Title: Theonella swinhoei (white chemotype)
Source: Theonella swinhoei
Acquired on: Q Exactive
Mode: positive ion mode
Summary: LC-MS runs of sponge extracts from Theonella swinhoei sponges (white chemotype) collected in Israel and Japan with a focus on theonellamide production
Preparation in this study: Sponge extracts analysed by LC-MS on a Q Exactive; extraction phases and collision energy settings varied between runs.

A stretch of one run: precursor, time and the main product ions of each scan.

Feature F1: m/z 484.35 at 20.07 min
105.0339=20; 113.0600=56; 133.0860=49; 171.1379=5; 173.0593=10; 175.0753=6; 177.1121=9; 227.2004=100; 228.2038=21.

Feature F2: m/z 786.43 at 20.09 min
113.0601=100; 114.0633=7; 133.0861=19; 169.1012=7; 173.0599=11; 175.0756=6; 197.0964=8; 215.1068=5; 225.0919=6; 227.2006=13.

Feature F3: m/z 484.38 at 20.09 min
105.0339=19; 113.0600=56; 133.0860=49; 171.1379=6; 173.0592=10; 175.0755=7; 177.1121=10; 227.2004=100; 228.2038=22.

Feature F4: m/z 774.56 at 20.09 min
173.0598=50; 175.0755=25; 492.3896=24; 536.4155=37; 580.4420=39; 624.4681=37; 668.4943=27; 756.5468=51; 757.5500=23; 774.5570=100.

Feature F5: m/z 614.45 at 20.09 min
133.0860=29; 167.0705=8; 169.1009=6; 173.0597=17; 175.0755=9; 177.1125=7; 227.2004=100; 228.2038=30; 239.1276=6; 285.1112=6.

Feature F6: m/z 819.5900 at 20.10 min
173.0598=100; 175.0755=53; 177.1122=38; 536.4161=43; 580.4421=62; 624.4683=67; 668.4946=61; 712.5202=42; 800.5733=63; 819.5860=78.

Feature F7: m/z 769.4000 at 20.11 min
167.0708=41; 169.1011=42; 173.0599=100; 175.0757=47; 177.1123=38; 179.1068=28; 197.0964=37; 197.1172=25; 239.1278=41; 241.1437=25.

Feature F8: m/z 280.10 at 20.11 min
118.9429=17; 136.9532=15; 149.0233=72; 150.0266=8; 158.9740=6; 160.9895=42; 176.9846=10; 179.0001=100; 180.0026=7.

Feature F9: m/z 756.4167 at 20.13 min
69.0342=9; 89.0603=25; 105.0339=13; 113.0600=100; 114.0633=7; 133.0860=7; 169.1011=21; 211.1481=40; 212.1515=7; 221.1324=6.

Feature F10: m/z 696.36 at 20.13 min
167.0703=34; 169.1010=36; 173.0598=100; 175.0755=45; 177.1123=29; 195.0805=31; 197.1172=30; 239.1278=43; 241.1436=29; 285.1118=80.

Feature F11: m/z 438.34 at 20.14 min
105.0338=9; 113.0600=32; 133.0859=44; 149.0233=7; 173.0594=6; 177.1121=10; 199.1692=5; 227.2003=100; 228.2038=17.

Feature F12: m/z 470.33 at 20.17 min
105.0339=10; 113.0600=31; 133.0860=11; 171.1379=100; 172.1411=12; 173.0596=7.
